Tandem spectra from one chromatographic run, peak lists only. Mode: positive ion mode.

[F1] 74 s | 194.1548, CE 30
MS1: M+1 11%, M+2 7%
98.0604=1
135.0444=6
194.1546=100

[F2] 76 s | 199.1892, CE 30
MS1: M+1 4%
74.0965=1
199.1893=100

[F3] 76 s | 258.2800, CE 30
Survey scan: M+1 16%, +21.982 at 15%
240.2690=6
258.2800=100

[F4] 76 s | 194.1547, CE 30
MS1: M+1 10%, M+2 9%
98.0603=1
135.0444=7
194.1545=100

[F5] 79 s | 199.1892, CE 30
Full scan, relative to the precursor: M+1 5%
74.0965=1
199.1893=100

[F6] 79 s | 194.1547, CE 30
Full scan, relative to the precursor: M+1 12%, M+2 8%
98.0602=1
135.0445=6
194.1545=100

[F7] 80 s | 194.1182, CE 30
98.0602=5
135.0444=34
194.1198=100

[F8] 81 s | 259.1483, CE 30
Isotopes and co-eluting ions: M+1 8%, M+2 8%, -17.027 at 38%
84.0685=40
121.3554=41
127.3468=41
127.9707=42
199.4642=100
220.3048=43

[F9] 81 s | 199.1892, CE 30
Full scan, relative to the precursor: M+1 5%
74.0965=1
84.0889=1
197.0657=1
199.1893=100

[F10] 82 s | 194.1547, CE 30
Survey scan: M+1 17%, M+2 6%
98.0602=1
135.0443=6
194.1546=100

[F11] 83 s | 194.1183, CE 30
98.0603=5
135.0444=37
194.1197=100

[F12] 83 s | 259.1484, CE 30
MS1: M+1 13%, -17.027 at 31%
76.7710=48
76.8565=42
84.4479=49
199.4470=55
199.4645=100
200.9739=70

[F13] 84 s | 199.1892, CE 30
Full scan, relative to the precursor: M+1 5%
74.0964=1
199.1893=100

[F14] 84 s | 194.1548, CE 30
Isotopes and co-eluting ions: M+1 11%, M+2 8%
98.0603=1
135.0444=6
194.1546=100

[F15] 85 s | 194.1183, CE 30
98.0604=6
135.0445=37
194.1204=100

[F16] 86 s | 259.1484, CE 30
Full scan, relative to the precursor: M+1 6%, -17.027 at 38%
88.4383=51
200.9756=100
209.5532=48

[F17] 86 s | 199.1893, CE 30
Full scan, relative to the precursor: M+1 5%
74.0967=1
199.1893=100

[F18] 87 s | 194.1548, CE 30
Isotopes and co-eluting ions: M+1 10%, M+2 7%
98.0603=1
135.0444=6
194.1546=100

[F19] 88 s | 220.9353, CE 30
70.0836=2
90.9769=100
95.0494=3

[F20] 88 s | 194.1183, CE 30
98.0602=6
135.0445=37
194.1204=100

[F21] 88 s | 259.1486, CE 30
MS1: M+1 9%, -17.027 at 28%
140.9582=51
200.9759=58
201.0267=100

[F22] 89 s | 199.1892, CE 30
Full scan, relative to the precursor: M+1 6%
74.0967=1
199.1894=100

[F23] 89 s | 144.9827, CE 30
80.6960=6
84.7850=5
87.0973=5
88.8640=6
111.1857=5
121.9666=100

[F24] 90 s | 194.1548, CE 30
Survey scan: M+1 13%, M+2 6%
135.0444=6
194.1547=100

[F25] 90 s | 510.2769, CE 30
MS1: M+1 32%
146.0969=4
240.1015=5
269.2720=3
275.7157=3
361.1484=3
361.1919=100
363.2057=34
439.2298=3
510.2737=6

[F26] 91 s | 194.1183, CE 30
98.0602=5
135.0445=32
194.1198=100

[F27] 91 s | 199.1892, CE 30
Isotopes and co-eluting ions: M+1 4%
74.0966=1
115.0758=1
199.1894=100

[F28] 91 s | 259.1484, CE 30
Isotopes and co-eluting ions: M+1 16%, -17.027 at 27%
78.7653=82
142.2810=83
165.2428=95
213.5668=86
217.8321=100
241.9560=90
247.3633=90

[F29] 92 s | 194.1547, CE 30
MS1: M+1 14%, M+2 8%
98.0604=1
135.0445=6
194.1545=100

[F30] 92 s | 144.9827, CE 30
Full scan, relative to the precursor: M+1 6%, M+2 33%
80.3148=6
121.9667=100
125.7219=6

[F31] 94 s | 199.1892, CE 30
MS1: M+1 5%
74.0965=1
199.1893=100

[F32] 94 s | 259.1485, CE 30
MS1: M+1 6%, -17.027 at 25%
80.9481=100
119.8861=87
129.0184=83
200.9753=97

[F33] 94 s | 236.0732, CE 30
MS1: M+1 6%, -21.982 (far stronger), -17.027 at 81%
104.0707=46
141.0013=25
204.8228=6
219.0480=100
236.0741=12

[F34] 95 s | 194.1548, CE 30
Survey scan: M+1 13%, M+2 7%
98.0602=1
135.0445=6
194.1546=100

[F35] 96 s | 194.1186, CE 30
98.0603=5
135.0444=40
194.1199=100

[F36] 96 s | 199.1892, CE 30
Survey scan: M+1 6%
74.0965=1
83.0857=1
111.1171=1
199.1893=100

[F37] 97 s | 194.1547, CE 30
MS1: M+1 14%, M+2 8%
98.0601=1
135.0445=6
194.1545=100

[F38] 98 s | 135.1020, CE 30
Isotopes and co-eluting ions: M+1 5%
135.0553=100

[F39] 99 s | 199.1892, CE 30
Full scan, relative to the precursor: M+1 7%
74.0966=1
199.1893=100

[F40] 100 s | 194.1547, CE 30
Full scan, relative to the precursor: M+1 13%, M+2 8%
98.0602=1
135.0444=6
194.1546=100

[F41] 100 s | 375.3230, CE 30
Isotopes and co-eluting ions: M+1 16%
103.8808=94
105.1150=82
259.2896=100
290.2826=100

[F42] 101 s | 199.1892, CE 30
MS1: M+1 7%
74.0967=1
199.1893=100

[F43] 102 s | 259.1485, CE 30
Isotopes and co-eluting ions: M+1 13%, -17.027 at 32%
128.9336=99
136.1461=100
172.0672=85

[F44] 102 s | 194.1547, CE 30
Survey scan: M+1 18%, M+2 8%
98.0602=1
135.0446=6
194.1545=100

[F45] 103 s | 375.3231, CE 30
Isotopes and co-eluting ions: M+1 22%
70.4443=49
79.0326=55
91.4449=59
116.8955=56
150.6609=62
201.7122=100

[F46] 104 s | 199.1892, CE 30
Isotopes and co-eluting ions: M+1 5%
74.0967=1
199.1893=100

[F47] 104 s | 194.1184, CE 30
98.0603=6
135.0444=38
194.1200=100

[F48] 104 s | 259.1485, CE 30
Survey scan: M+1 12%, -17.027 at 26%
92.8635=44
175.0173=49
200.9744=55
201.2514=100

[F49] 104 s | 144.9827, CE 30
71.7986=5
105.0285=4
121.9666=100

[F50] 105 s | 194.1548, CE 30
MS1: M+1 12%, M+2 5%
98.0603=1
135.0444=6
194.1545=100

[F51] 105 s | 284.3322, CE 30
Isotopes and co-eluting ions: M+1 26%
71.0803=1
80.9483=1
284.3320=100

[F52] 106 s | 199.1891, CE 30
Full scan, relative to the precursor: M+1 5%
74.0966=1
111.1171=1
199.1893=100

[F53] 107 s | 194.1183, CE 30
135.0446=31
194.1205=100

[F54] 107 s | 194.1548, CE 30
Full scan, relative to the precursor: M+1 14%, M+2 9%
98.0601=1
135.0444=6
194.1546=100

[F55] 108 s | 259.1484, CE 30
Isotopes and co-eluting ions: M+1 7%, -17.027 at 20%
88.1873=74
142.9888=63
193.3307=72
200.3652=100

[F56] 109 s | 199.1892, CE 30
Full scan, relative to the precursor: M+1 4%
74.0966=1
199.1893=100

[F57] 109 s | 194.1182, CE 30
98.0603=6
135.0444=36
194.1204=100

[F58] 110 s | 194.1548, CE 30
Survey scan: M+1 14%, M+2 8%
98.0603=1
135.0445=6
194.1546=100

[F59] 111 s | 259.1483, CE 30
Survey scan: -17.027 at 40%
86.7944=76
95.1952=80
135.4271=82
164.9339=66
189.2574=81
202.5191=100

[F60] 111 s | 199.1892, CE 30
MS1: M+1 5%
74.0966=1
199.1893=100

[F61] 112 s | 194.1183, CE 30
98.0604=6
135.0445=35
194.1206=100

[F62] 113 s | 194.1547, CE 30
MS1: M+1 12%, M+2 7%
98.0603=1
135.0445=6
194.1546=100

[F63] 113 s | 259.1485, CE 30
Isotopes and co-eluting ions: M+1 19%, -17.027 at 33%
94.6853=77
108.9874=100
114.1940=72

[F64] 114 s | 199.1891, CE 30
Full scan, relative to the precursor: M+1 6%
74.0967=1
199.1893=100

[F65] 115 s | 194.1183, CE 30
98.0602=7
135.0443=39
194.1200=100

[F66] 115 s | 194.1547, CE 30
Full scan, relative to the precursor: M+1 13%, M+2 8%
98.0603=1
135.0444=6
194.1544=100

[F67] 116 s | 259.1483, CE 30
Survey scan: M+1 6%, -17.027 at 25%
107.2295=58
112.4734=60
201.5133=100

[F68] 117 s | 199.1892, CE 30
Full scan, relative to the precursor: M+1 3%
74.0965=1
199.1893=100

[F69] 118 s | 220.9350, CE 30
90.9769=100
95.0495=2
142.9967=3

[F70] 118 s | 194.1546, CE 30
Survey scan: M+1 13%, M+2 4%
98.0601=1
135.0444=6
194.1545=100

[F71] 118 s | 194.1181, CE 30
135.0444=35
194.1198=100

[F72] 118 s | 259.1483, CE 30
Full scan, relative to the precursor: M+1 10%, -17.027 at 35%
80.3176=89
98.8187=97
100.5524=86
138.8716=81
192.2511=92
202.5159=97
219.2809=100

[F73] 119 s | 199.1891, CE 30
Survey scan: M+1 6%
74.0968=1
199.1893=100

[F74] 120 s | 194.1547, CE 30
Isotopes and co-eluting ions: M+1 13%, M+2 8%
98.0602=1
135.0444=6
194.1545=100

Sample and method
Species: Homo sapiens
MS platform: Thermo Q Exactive Plus Orbitrap
Sample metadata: time: time point 2; material: jejunum lumen supernatant; method: CSH, positive mode; factor: Time point 2
Dataset: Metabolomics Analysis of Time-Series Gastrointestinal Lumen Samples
